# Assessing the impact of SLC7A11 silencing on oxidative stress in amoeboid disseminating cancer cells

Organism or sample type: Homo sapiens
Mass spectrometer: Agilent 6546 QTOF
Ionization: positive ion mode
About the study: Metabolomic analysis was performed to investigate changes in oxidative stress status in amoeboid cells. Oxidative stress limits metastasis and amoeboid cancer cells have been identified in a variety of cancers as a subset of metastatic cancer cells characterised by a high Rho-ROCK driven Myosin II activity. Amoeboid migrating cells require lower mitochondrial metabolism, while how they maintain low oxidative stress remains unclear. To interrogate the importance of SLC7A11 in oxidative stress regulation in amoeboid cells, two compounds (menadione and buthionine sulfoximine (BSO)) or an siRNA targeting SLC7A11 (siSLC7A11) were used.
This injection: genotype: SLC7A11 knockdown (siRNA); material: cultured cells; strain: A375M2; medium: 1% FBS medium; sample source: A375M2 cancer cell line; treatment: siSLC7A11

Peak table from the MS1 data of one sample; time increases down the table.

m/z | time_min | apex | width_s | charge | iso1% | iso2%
471.290 | 19.63 | 9.0e3 | 9 | 1 | 28 | -
595.239 | 19.63 | 6.4e3 | 8 | 1 | 40 | -
220.111 | 19.63 | 5.7e3 | 4 | - | - | -
927.384 | 19.63 | 5.3e3 | 9 | 1 | 54 | -
793.315 | 19.63 | 4.6e3 | 5 | - | - | -
315.134 | 19.65 | 2.2e4 | 6 | 1 | 18 | -
435.196 | 19.65 | 1.4e4 | 6 | 1 | 29 | -
813.562 | 19.65 | 1.1e4 | 9 | 1 | 71 | 29
841.543 | 19.65 | 9.0e3 | 7 | - | - | -
175.111 | 19.65 | 5.9e3 | 7 | - | - | -
263.197 | 19.65 | 4.8e3 | 27 | - | - | -
845.517 | 19.67 | 6.9e3 | 5 | 1 | 57 | -
435.210 | 19.67 | 5.4e3 | 6 | - | - | -
367.164 | 19.67 | 4.6e3 | 10 | - | - | -
577.388 | 19.67 | 4.6e3 | 10 | - | - | -
547.249 | 19.67 | 4.5e3 | 4 | - | - | -
773.361 | 19.68 | 7.4e3 | 4 | - | - | -
575.214 | 19.68 | 6.3e3 | 5 | - | - | -
209.152 | 19.68 | 5.3e3 | 7 | - | - | -
797.519 | 19.70 | 1.3e4 | 6 | 1 | 36 | -
377.204 | 19.70 | 1.1e4 | 5 | - | - | -
460.411 | 19.70 | 8.5e3 | 5 | - | - | -
810.585 | 19.70 | 6.1e3 | 38 | - | - | -
801.493 | 19.72 | 9.6e3 | 7 | 1 | 58 | -
454.290 | 19.72 | 8.2e3 | 8 | - | - | -
841.346 | 19.72 | 7.6e3 | 8 | - | - | -
365.112 | 19.72 | 7.5e3 | 5 | - | - | -
476.272 | 19.72 | 7.4e3 | 8 | - | - | -
571.218 | 19.72 | 5.6e3 | 5 | - | - | -
792.566 | 19.72 | 5.0e3 | 9 | 1 | 68 | 65
381.144 | 19.73 | 1.4e4 | 7 | 1 | 30 | -
451.228 | 19.73 | 1.0e4 | 15 | 1 | 33 | -
796.538 | 19.73 | 5.7e3 | 12 | 1 | 77 | 82
499.221 | 19.75 | 5.4e3 | 7 | - | - | -
558.269 | 19.75 | 5.4e3 | 4 | - | - | -
679.331 | 19.75 | 4.9e3 | 5 | - | - | -
753.493 | 19.77 | 2.2e4 | 6 | 1 | 32 | -
539.441 | 19.77 | 6.7e3 | 25 | - | - | -
939.584 | 19.77 | 5.5e3 | 24 | - | - | -
757.466 | 19.78 | 1.6e4 | 6 | 1 | 51 | -
